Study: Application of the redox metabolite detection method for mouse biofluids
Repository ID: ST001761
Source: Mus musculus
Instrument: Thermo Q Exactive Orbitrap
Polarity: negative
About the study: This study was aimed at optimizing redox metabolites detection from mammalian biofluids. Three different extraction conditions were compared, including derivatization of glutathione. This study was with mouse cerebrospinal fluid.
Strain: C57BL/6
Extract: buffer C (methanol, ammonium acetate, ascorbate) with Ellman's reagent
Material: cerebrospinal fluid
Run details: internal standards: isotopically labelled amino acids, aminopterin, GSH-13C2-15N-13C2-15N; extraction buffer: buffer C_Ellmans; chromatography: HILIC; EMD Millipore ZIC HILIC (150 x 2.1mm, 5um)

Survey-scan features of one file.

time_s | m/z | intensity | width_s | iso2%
506 | 136.004 | 8.7e4 | 23 | -
506 | 144.111 | 7.0e4 | 42 | -
506 | 185.013 | 5.5e4 | 18 | -
506 | 116.035 | 5.4e4 | 39 | -
506 | 169.087 | 3.8e4 | 21 | -
506 | 172.143 | 3.6e4 | 15 | -
508 | 196.984 | 1.3e5 | 155 | -
508 | 290.990 | 1.2e5 | 38 | -
508 | 133.087 | 6.0e4 | 39 | -
508 | 371.066 | 5.3e4 | 33 | -
508 | 196.023 | 5.2e4 | 15 | -
508 | 135.045 | 5.0e4 | 39 | -
509 | 100.986 | 1.7e5 | 41 | -
509 | 171.066 | 5.2e4 | 36 | -
509 | 198.986 | 4.7e4 | 32 | -
509 | 93.019 | 4.0e4 | 11 | -
509 | 371.020 | 3.8e4 | 15 | -
510 | 305.052 | 5.2e4 | 12 | -
510 | 322.078 | 3.5e4 | 18 | -
511 | 135.971 | 8.1e5 | 48 | -
511 | 151.004 | 5.6e5 | 20 | -
511 | 607.939 | 5.0e5 | 11 | 17
511 | 426.937 | 4.3e5 | 5 | 13
511 | 166.999 | 3.3e5 | 21 | -
511 | 304.068 | 3.0e5 | 12 | -
511 | 114.020 | 3.0e5 | 26 | -
511 | 332.063 | 2.9e5 | 5 | -
511 | 303.466 | 2.3e5 | 21 | -
511 | 295.885 | 1.5e5 | 11 | -
511 | 297.883 | 1.5e5 | 5 | -
511 | 348.058 | 1.3e5 | 21 | -
511 | 123.009 | 1.3e5 | 26 | -
511 | 374.054 | 1.2e5 | 6 | -
511 | 416.947 | 1.2e5 | 4 | -
511 | 366.068 | 1.2e5 | 15 | -
511 | 302.052 | 9.9e4 | 5 | -
511 | 172.958 | 9.1e4 | 36 | -
511 | 364.991 | 7.8e4 | 5 | -
511 | 254.015 | 7.6e4 | 21 | -
511 | 213.002 | 6.9e4 | 26 | -
511 | 272.944 | 6.0e4 | 5 | -
511 | 151.994 | 5.8e4 | 38 | -
511 | 197.977 | 5.8e4 | 9 | -
511 | 197.995 | 5.6e4 | 23 | -
511 | 410.960 | 5.6e4 | 4 | -
511 | 244.046 | 5.4e4 | 3 | -
511 | 229.959 | 5.3e4 | 45 | -
511 | 320.063 | 5.2e4 | 23 | -
511 | 380.009 | 5.0e4 | 14 | -
511 | 103.999 | 4.5e4 | 29 | -
511 | 362.994 | 4.5e4 | 5 | -
511 | 362.091 | 4.3e4 | 14 | -
511 | 230.031 | 4.0e4 | 8 | -
511 | 103.040 | 3.9e4 | 17 | -
511 | 200.020 | 3.8e4 | 21 | -
511 | 318.064 | 3.7e4 | 5 | -
511 | 326.049 | 3.6e4 | 11 | -
512 | 229.987 | 1.3e5 | 5 | -
512 | 260.993 | 1.2e5 | 4 | -
512 | 276.987 | 8.8e4 | 4 | -
512 | 586.994 | 7.2e4 | 4 | -
512 | 350.976 | 5.4e4 | 5 | -
512 | 790.942 | 6.1e5 | 5 | -
512 | 138.986 | 2.3e5 | 8 | -
512 | 155.000 | 1.8e5 | 6 | -
512 | 792.939 | 1.4e5 | 6 | -
512 | 127.999 | 1.2e5 | 62 | -
512 | 212.002 | 8.9e4 | 56 | -
512 | 199.991 | 6.3e4 | 39 | -
512 | 320.965 | 6.0e4 | 14 | -
512 | 423.040 | 5.6e4 | 30 | -
512 | 290.088 | 4.9e4 | 12 | -
512 | 152.035 | 4.7e4 | 36 | -
512 | 173.082 | 4.3e4 | 15 | -
514 | 92.022 | 6.1e4 | 41 | -
514 | 194.991 | 4.6e4 | 30 | -
514 | 102.056 | 4.5e4 | 36 | -
514 | 185.118 | 3.8e4 | 30 | -
515 | 168.013 | 4.2e5 | 18 | -
515 | 563.950 | 1.8e5 | 16 | -
515 | 152.981 | 9.7e4 | 32 | -
515 | 405.029 | 6.0e4 | 37 | -
516 | 595.921 | 4.2e4 | 12 | -
516 | 348.075 | 3.7e4 | 11 | -
516 | 393.079 | 3.6e4 | 9 | -
517 | 148.033 | 1.8e5 | 65 | -
517 | 401.057 | 1.5e5 | 19 | -
517 | 255.992 | 1.5e5 | 14 | -
517 | 141.031 | 1.3e5 | 18 | -
517 | 408.059 | 9.2e4 | 21 | -
517 | 283.030 | 7.9e4 | 21 | -
517 | 197.978 | 5.2e4 | 12 | -
517 | 197.996 | 5.1e4 | 15 | -
517 | 107.991 | 5.1e4 | 38 | -
517 | 500.126 | 4.4e4 | 14 | -
517 | 430.009 | 4.2e4 | 12 | -
517 | 281.028 | 4.2e4 | 17 | -
517 | 448.020 | 4.2e4 | 12 | -
517 | 281.471 | 4.1e4 | 17 | -
517 | 402.014 | 3.8e4 | 8 | -
518 | 586.993 | 6.3e4 | 4 | -
518 | 223.028 | 8.7e4 | 44 | -
518 | 145.123 | 4.1e4 | 27 | -
518 | 166.015 | 3.6e4 | 15 | -
520 | 231.062 | 8.8e4 | 17 | -
520 | 380.073 | 6.2e4 | 13 | -
520 | 155.108 | 4.3e4 | 39 | -
521 | 396.096 | 4.1e4 | 9 | -
521 | 308.099 | 7.9e5 | 15 | -
521 | 219.572 | 1.5e5 | 14 | -
521 | 367.106 | 1.5e5 | 12 | -
521 | 385.981 | 1.2e5 | 16 | -
521 | 378.073 | 1.2e5 | 15 | -
521 | 352.094 | 1.2e5 | 9 | -
521 | 321.047 | 6.2e4 | 22 | -
521 | 187.022 | 5.3e4 | 12 | -
521 | 323.080 | 4.4e4 | 12 | -
521 | 164.981 | 4.1e4 | 8 | -
521 | 124.994 | 3.9e4 | 18 | -
521 | 378.085 | 3.8e4 | 15 | -
521 | 330.081 | 3.7e4 | 6 | -
521 | 131.024 | 3.6e4 | 14 | -
521 | 366.110 | 3.5e4 | 11 | -
522 | 440.153 | 3.2e5 | 12 | -
523 | 111.009 | 8.0e5 | 18 | -
523 | 113.024 | 5.6e5 | 15 | -
523 | 195.051 | 3.9e5 | 15 | -
523 | 184.991 | 2.1e5 | 18 | -
523 | 96.977 | 1.2e5 | 50 | -
523 | 347.026 | 9.1e4 | 25 | -
523 | 576.014 | 5.7e4 | 12 | -
523 | 149.046 | 4.8e4 | 17 | -
523 | 394.081 | 3.8e4 | 12 | -
524 | 379.069 | 4.8e5 | 15 | -
524 | 353.090 | 4.4e5 | 10 | 1
524 | 384.989 | 2.2e5 | 15 | -
524 | 397.080 | 1.3e5 | 15 | -
524 | 357.068 | 9.9e4 | 11 | -
524 | 219.071 | 6.8e5 | 15 | -
524 | 215.033 | 6.1e5 | 21 | -
524 | 790.942 | 5.5e5 | 5 | -
524 | 383.047 | 4.8e5 | 21 | -
524 | 365.054 | 3.8e5 | 12 | -
524 | 217.030 | 2.1e5 | 21 | -
524 | 118.051 | 2.1e5 | 17 | -
524 | 364.057 | 1.1e5 | 12 | -
524 | 276.987 | 1.0e5 | 6 | -
524 | 229.987 | 9.5e4 | 3 | -
524 | 141.002 | 8.6e4 | 18 | -
524 | 350.976 | 7.2e4 | 3 | -
524 | 332.063 | 6.8e4 | 5 | -
524 | 380.048 | 6.4e4 | 20 | -
524 | 461.131 | 6.4e4 | 12 | -
524 | 269.014 | 5.9e4 | 10 | -
524 | 382.080 | 5.6e4 | 14 | -
524 | 339.996 | 5.2e4 | 15 | -
524 | 364.070 | 4.7e4 | 11 | -
524 | 277.995 | 4.5e4 | 5 | -
524 | 338.078 | 4.4e4 | 11 | -
524 | 362.993 | 4.0e4 | 5 | -
524 | 227.071 | 3.8e4 | 11 | -
524 | 241.145 | 3.6e4 | 6 | -
524 | 363.039 | 3.5e4 | 6 | -
526 | 165.019 | 2.2e5 | 162 | -
526 | 339.074 | 1.9e5 | 9 | -
526 | 143.071 | 7.9e4 | 41 | -
526 | 123.061 | 7.0e4 | 14 | -
526 | 343.029 | 6.9e4 | 28 | -
526 | 405.968 | 5.1e4 | 18 | -
526 | 353.073 | 4.9e4 | 14 | -
526 | 213.186 | 4.3e4 | 39 | -
526 | 93.019 | 3.6e4 | 15 | -
527 | 379.051 | 5.3e4 | 6 | -
527 | 384.051 | 6.7e4 | 21 | -
527 | 458.903 | 5.6e4 | 7 | -
527 | 441.155 | 5.4e4 | 11 | -
527 | 149.010 | 4.4e4 | 26 | -
527 | 250.145 | 4.0e4 | 44 | -
527 | 153.017 | 3.9e4 | 17 | -
527 | 239.202 | 3.8e4 | 5 | -
527 | 141.017 | 3.8e4 | 18 | -
528 | 341.073 | 2.2e5 | 8 | -
529 | 154.062 | 3.5e5 | 15 | -
529 | 179.056 | 3.3e5 | 22 | -
529 | 105.019 | 3.0e5 | 24 | -
529 | 348.063 | 1.2e5 | 7 | -
529 | 363.056 | 8.0e4 | 7 | -
529 | 144.030 | 5.6e4 | 38 | -
529 | 200.174 | 4.8e4 | 36 | -
529 | 343.042 | 4.8e4 | 18 | -
529 | 120.038 | 4.2e4 | 6 | -
529 | 119.050 | 4.2e4 | 39 | -
529 | 371.084 | 4.2e4 | 11 | -
529 | 254.221 | 3.6e4 | 38 | -
529 | 111.020 | 3.5e4 | 12 | -
530 | 334.076 | 5.8e4 | 15 | -
530 | 192.023 | 6.2e5 | 22 | -
530 | 349.059 | 5.2e5 | 7 | -
530 | 570.999 | 4.2e5 | 3 | 8
530 | 426.937 | 4.0e5 | 3 | 9
